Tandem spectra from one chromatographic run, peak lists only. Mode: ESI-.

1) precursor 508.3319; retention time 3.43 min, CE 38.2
strong (>30%): 283.2586
medium (5-30%): 152.9923 168.0358 224.0619 284.2611
weak (<5%): 115.0364 171.0007 225.0672 270.0025 284.2111

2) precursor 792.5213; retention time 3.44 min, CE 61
strong (>30%): 255.2264 279.2264 281.2421
medium (5-30%): 168.0386 224.0650 256.2303 280.2314 282.2467
weak (<5%): 279.1740 326.9236

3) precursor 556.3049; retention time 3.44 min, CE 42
strong (>30%): 281.2424 283.2578
medium (5-30%): 168.0398 224.0638 279.2281 282.2451 284.2601
weak (<5%): 152.9922 280.2276

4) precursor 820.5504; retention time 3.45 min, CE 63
strong (>30%): 168.0384 279.2268 283.2575
medium (5-30%): 169.0406 224.0642 255.2258 280.2296 281.2429 284.2623
weak (<5%): 307.2561

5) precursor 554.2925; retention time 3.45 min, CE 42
strong (>30%): 279.2267 281.2418 283.2582
medium (5-30%): 168.0391 224.0642 242.0737 280.2284 282.2443
weak (<5%): 152.9906 273.0852

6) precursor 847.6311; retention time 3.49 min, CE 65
strong (>30%): 168.0386
medium (5-30%): 169.0417

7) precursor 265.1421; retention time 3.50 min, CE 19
strong (>30%): 265.1424
medium (5-30%): 130.9813 151.8698 178.9869 205.1950 216.9814 248.0290
weak (<5%): 132.9853 207.0799 246.9738

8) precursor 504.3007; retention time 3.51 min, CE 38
strong (>30%): 279.2261 281.2416 283.2582
medium (5-30%): 152.9922 168.0366 224.0633 227.1940 280.2310 282.2467
weak (<5%): 459.3249

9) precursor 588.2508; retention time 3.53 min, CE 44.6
strong (>30%): 108.8951 171.0912 201.1075 242.0743 255.2273 279.2288 296.9868 303.2257 380.0021 396.9809

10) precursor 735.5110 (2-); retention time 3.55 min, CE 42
strong (>30%): 168.0385 687.5347
medium (5-30%): 169.0427 685.5172 688.5360
weak (<5%): 303.2250 686.5213

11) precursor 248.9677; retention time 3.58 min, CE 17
strong (>30%): 248.9666
weak (<5%): 109.3469 192.0070 202.9569

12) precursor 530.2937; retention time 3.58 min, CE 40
strong (>30%): 255.2276
medium (5-30%): 224.0636 256.2305
weak (<5%): 152.9929 168.0388 242.0743 255.1890

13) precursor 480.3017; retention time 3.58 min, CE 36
strong (>30%): 255.2276
medium (5-30%): 224.0628 256.2305 257.2336
weak (<5%): 108.9861 152.9920 168.0369

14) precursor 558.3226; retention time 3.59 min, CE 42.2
strong (>30%): 283.2580
medium (5-30%): 224.0628 281.2437 283.2195 284.2614
weak (<5%): 152.9922 168.0399 225.0664 242.0767 285.2681

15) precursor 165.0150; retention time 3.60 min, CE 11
strong (>30%): 121.0252 125.0214 132.8646

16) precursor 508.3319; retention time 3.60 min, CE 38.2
strong (>30%): 283.2573
medium (5-30%): 168.0368 224.0645 284.2618 285.2664
weak (<5%): 110.9797 117.0232 152.9907 164.9889 364.9616

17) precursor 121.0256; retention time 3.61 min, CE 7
strong (>30%): 121.0245

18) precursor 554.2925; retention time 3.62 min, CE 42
strong (>30%): 279.2259 281.2411 283.2580
medium (5-30%): 152.9911 168.0374 224.0622 242.0736 280.2299 282.2427
weak (<5%): 283.2207

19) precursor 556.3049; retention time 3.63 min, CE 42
strong (>30%): 281.2419 283.2567
medium (5-30%): 152.9911 168.0385 224.0643 279.2271 282.2458 284.2609
weak (<5%): 242.0724 280.2255

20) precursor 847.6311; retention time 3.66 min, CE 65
strong (>30%): 168.0390
medium (5-30%): 169.0423
weak (<5%): 168.0070 170.0435 305.2442 307.2505 798.6406

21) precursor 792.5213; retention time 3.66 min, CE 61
strong (>30%): 168.0384 255.2265 279.2268 281.2415
medium (5-30%): 224.0645 256.2321 280.2306 282.2441 283.2578
weak (<5%): 152.9703

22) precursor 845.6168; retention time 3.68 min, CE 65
strong (>30%): 168.0386
weak (<5%): 169.0405 283.2579 305.2416

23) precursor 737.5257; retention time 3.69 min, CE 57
strong (>30%): 168.0390
medium (5-30%): 169.0413
weak (<5%): 255.2249 279.2306

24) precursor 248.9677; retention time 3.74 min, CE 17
strong (>30%): 248.9677
weak (<5%): 121.0264 235.2349

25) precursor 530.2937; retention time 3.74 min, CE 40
strong (>30%): 255.2273
medium (5-30%): 224.0640 256.2314
weak (<5%): 152.9913 168.0346

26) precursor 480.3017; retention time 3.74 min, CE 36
strong (>30%): 255.2269
medium (5-30%): 168.0389 224.0639 256.2297
weak (<5%): 152.9920

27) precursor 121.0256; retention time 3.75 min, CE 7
strong (>30%): 121.0254

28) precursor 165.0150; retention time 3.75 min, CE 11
strong (>30%): 121.0242
medium (5-30%): 122.0144 132.8635 165.0171
weak (<5%): 115.0015 121.9990

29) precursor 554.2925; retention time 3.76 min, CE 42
strong (>30%): 279.2266 281.2424 283.2578
medium (5-30%): 152.9920 168.0391 224.0633 242.0758 280.2302 282.2464 283.2211

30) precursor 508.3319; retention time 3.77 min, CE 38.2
strong (>30%): 283.2573
medium (5-30%): 152.9901 224.0650 284.2602
weak (<5%): 130.9913 168.0392 175.0580 227.1993 285.2649 399.9897

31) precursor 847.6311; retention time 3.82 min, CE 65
strong (>30%): 168.0390
medium (5-30%): 169.0429
weak (<5%): 797.6425

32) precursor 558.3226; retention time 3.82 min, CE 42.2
strong (>30%): 283.2577
medium (5-30%): 224.0642 281.2420 284.2607
weak (<5%): 152.9883 168.0369 169.0344 281.2164 282.2440 285.2653

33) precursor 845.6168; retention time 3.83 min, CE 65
strong (>30%): 168.0392
weak (<5%): 169.0403

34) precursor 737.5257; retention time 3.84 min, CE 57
strong (>30%): 168.0386
medium (5-30%): 169.0394
weak (<5%): 687.5259 688.5332

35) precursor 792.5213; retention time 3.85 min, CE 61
strong (>30%): 168.0388 255.2269 279.2263 281.2423
medium (5-30%): 224.0621 256.2293 280.2277 282.2443
weak (<5%): 283.2556 421.2681

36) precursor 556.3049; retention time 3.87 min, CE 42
strong (>30%): 281.2423 283.2573
medium (5-30%): 152.9926 168.0379 224.0645 279.2269 282.2446 284.2605
weak (<5%): 242.0761 280.2304

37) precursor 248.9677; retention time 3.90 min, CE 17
strong (>30%): 248.9670
weak (<5%): 107.1074 153.0112 175.0350

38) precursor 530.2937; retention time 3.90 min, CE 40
strong (>30%): 255.2275
medium (5-30%): 224.0650 256.2308
weak (<5%): 168.0370

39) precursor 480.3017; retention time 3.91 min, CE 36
strong (>30%): 255.2276
medium (5-30%): 224.0645 256.2293
weak (<5%): 152.9911 168.0398

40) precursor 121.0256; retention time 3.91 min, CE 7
strong (>30%): 121.0247
weak (<5%): 111.4956

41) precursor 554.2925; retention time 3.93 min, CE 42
strong (>30%): 279.2268 281.2418 283.2577
medium (5-30%): 152.9913 168.0381 224.0638 242.0705 280.2292 282.2439
weak (<5%): 255.2260

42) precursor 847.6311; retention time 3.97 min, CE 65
strong (>30%): 168.0385
weak (<5%): 169.0431 797.6425

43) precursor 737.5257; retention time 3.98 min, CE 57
strong (>30%): 168.0386
medium (5-30%): 169.0420
weak (<5%): 267.9427 687.5356

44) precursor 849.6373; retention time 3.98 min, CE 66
strong (>30%): 168.0388
medium (5-30%): 169.0410
weak (<5%): 170.0420

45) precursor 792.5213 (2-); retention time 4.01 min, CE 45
strong (>30%): 168.0387 255.2269 279.2264 281.2419
medium (5-30%): 256.2289 280.2303 282.2424 743.5955 744.5989 795.6227

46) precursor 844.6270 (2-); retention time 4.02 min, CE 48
strong (>30%): 168.0384 797.6404
medium (5-30%): 303.2260 795.6250 796.6275
weak (<5%): 169.0424 283.2578 305.2413 798.6404

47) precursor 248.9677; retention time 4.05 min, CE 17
strong (>30%): 248.9674
weak (<5%): 119.0065 129.0041 163.0179

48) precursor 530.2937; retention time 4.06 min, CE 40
strong (>30%): 255.2272
medium (5-30%): 224.0620 256.2294
weak (<5%): 168.0376 257.2314

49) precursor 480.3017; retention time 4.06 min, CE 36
strong (>30%): 255.2271
medium (5-30%): 224.0635 256.2299
weak (<5%): 122.9745 168.0359 169.0393 255.1867

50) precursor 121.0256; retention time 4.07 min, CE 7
strong (>30%): 121.0239

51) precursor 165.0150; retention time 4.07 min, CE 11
strong (>30%): 121.0256
medium (5-30%): 109.0222 123.0166 132.8623

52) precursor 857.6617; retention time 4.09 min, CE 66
strong (>30%): 168.0383
weak (<5%): 108.9844 169.0384 170.0380

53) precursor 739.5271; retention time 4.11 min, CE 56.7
strong (>30%): 168.0384
medium (5-30%): 169.0409 279.2262
weak (<5%): 255.2272 689.5521

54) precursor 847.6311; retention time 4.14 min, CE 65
strong (>30%): 168.0385
weak (<5%): 169.0417

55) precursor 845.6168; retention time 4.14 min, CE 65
strong (>30%): 168.0389
weak (<5%): 169.0409 797.6400

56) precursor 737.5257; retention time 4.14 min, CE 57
strong (>30%): 168.0389
medium (5-30%): 169.0414
weak (<5%): 255.2302 687.5317

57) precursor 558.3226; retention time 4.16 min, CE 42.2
strong (>30%): 283.2574
medium (5-30%): 224.0652 281.2404 284.2597
weak (<5%): 118.9838 152.9924 168.0379 242.0731 285.2644

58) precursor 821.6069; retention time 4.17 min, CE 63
strong (>30%): 168.0385
medium (5-30%): 279.2279 280.2304 281.2414 283.2578
weak (<5%): 169.0412 282.2451 284.2627

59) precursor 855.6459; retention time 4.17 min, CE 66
strong (>30%): 168.0387
weak (<5%): 169.0419

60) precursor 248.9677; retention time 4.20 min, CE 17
strong (>30%): 248.9668
weak (<5%): 114.9039 136.0100 158.9850

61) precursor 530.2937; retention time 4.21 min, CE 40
strong (>30%): 255.2271
medium (5-30%): 224.0650 256.2308
weak (<5%): 152.9921 168.0389

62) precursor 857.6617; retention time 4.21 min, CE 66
strong (>30%): 168.0383
weak (<5%): 169.0422 170.0442

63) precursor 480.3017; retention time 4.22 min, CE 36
strong (>30%): 255.2267
medium (5-30%): 152.9911 256.2294
weak (<5%): 164.9931 168.0361 193.9976 224.0621 242.0770 257.2360 429.9954

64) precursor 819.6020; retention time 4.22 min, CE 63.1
strong (>30%): 168.0386
medium (5-30%): 279.2258
weak (<5%): 169.0417 281.2437 283.2602

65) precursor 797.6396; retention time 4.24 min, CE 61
strong (>30%): 168.0386
medium (5-30%): 169.0421
weak (<5%): 255.2224

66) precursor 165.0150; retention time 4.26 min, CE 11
strong (>30%): 116.9914 121.0278 124.0144 125.0135 137.0188
medium (5-30%): 117.1560

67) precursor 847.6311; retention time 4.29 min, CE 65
strong (>30%): 168.0392
weak (<5%): 169.0426

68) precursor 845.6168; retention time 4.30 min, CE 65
strong (>30%): 168.0387
weak (<5%): 169.0434

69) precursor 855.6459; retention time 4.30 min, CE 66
strong (>30%): 168.0388
weak (<5%): 169.0422 797.6398

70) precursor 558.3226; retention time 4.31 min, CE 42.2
strong (>30%): 283.2572
medium (5-30%): 224.0631 281.2454 284.2592
weak (<5%): 152.9895 168.0389 282.2454

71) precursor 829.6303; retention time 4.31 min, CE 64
strong (>30%): 168.0385
medium (5-30%): 279.2254 283.2586
weak (<5%): 128.0067 169.0415

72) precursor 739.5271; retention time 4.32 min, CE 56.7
strong (>30%): 168.0387
medium (5-30%): 169.0415 279.2271
weak (<5%): 281.2432 283.2570

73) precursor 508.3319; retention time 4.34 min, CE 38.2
strong (>30%): 283.2575
medium (5-30%): 224.0665 284.2601
weak (<5%): 152.9903 168.0373 225.0711 282.2451 285.2639 361.0156

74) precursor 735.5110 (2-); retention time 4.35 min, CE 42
strong (>30%): 168.0388 687.5338
medium (5-30%): 685.5173 688.5363
weak (<5%): 169.0419 686.5195

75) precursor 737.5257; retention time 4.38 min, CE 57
strong (>30%): 168.0392
weak (<5%): 169.0424 687.5375

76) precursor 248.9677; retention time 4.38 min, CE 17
strong (>30%): 248.9682
weak (<5%): 115.8520 116.9867 119.0860 155.1398 223.0342

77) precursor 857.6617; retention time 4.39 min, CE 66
strong (>30%): 168.0387
weak (<5%): 169.0427

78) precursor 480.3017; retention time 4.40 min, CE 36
strong (>30%): 255.2271
medium (5-30%): 224.0621 256.2307
weak (<5%): 155.0100 168.0387 257.2345

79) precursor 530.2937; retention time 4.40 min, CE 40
strong (>30%): 255.2269
medium (5-30%): 224.0637 256.2304
weak (<5%): 168.0363

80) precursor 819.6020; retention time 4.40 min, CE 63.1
strong (>30%): 168.0390
medium (5-30%): 169.0428 279.2261 283.2585
weak (<5%): 280.2274 281.2415

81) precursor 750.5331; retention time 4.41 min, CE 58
strong (>30%): 140.0072 168.0390 303.2263 305.2411
medium (5-30%): 136.9977 196.0292 259.2343 267.2620 304.2251 331.2574

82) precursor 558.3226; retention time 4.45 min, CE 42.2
strong (>30%): 283.2585
medium (5-30%): 224.0647 281.2405 284.2609
weak (<5%): 168.0385 282.2451

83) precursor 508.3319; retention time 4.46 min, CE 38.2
strong (>30%): 283.2580
medium (5-30%): 224.0634 284.2603
weak (<5%): 152.9896 168.0394 281.2414

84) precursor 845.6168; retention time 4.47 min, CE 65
strong (>30%): 168.0388
weak (<5%): 169.0405

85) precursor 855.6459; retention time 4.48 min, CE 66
strong (>30%): 168.0387
weak (<5%): 122.9796 169.0411

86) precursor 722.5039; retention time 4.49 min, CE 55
strong (>30%): 168.0393 279.2274 303.2258
medium (5-30%): 140.0070 196.0342 277.2094 304.2273 305.2434 436.2784 438.2950

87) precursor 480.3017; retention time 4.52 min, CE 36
strong (>30%): 255.2274
medium (5-30%): 168.0379 224.0649 256.2307
weak (<5%): 152.9893 224.0476 242.0749 256.2017 257.2339

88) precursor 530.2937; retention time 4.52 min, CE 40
strong (>30%): 255.2277
medium (5-30%): 224.0638 256.2307
weak (<5%): 152.9921 168.0377

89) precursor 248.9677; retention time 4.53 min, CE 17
strong (>30%): 248.9667
weak (<5%): 124.0088 134.0434 247.0438

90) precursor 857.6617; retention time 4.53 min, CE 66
strong (>30%): 168.0385
medium (5-30%): 169.0396
weak (<5%): 215.1287 797.6373

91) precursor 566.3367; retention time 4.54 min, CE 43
strong (>30%): 281.2417 283.2585
medium (5-30%): 152.9919 168.0395 224.0642 282.2460 284.2610
weak (<5%): 242.0758

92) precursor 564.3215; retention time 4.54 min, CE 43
strong (>30%): 279.2263 281.2416 283.2581
medium (5-30%): 152.9924 168.0391 224.0646 242.0758 280.2293 282.2452
weak (<5%): 142.9766

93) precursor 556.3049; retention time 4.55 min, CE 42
strong (>30%): 281.2422 283.2583
medium (5-30%): 168.0379 224.0641 279.2273 282.2457 284.2616
weak (<5%): 152.9920 242.0723

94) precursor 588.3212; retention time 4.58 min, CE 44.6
strong (>30%): 168.0380 224.0636 242.0740 303.2269 304.2311 305.2391
medium (5-30%): 152.9928 259.2351 306.2450 307.2586

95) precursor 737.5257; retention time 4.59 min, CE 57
strong (>30%): 168.0386
medium (5-30%): 255.2265 279.2261
weak (<5%): 140.0066 169.0411 280.2278 281.2379 687.5347

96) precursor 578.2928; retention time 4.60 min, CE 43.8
strong (>30%): 152.9910 168.0383 224.0645 303.2260 304.2274 305.2394
medium (5-30%): 205.1902 242.0766 306.2461 307.2581

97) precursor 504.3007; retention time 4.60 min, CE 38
strong (>30%): 279.2257 281.2419 283.2580
medium (5-30%): 152.9911 168.0391 224.0633 280.2310 282.2455
weak (<5%): 242.0719

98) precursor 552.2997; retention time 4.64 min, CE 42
strong (>30%): 279.2270 281.2422
medium (5-30%): 152.9922 168.0394 224.0638 242.0740 269.2429 280.2303
weak (<5%): 270.2466

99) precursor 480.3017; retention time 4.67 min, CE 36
strong (>30%): 255.2278
medium (5-30%): 168.0378 224.0634 256.2304
weak (<5%): 257.2338

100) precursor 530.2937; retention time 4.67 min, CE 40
strong (>30%): 255.2278
medium (5-30%): 224.0650 256.2303
weak (<5%): 152.9924 168.0383

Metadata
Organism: Homo sapiens
Acquired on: Agilent 6550 QTOF
Preparation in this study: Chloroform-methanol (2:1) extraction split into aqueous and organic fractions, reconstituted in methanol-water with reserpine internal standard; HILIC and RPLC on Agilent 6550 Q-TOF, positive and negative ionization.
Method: HILIC negative mode
Material: follicular fluid
Sample: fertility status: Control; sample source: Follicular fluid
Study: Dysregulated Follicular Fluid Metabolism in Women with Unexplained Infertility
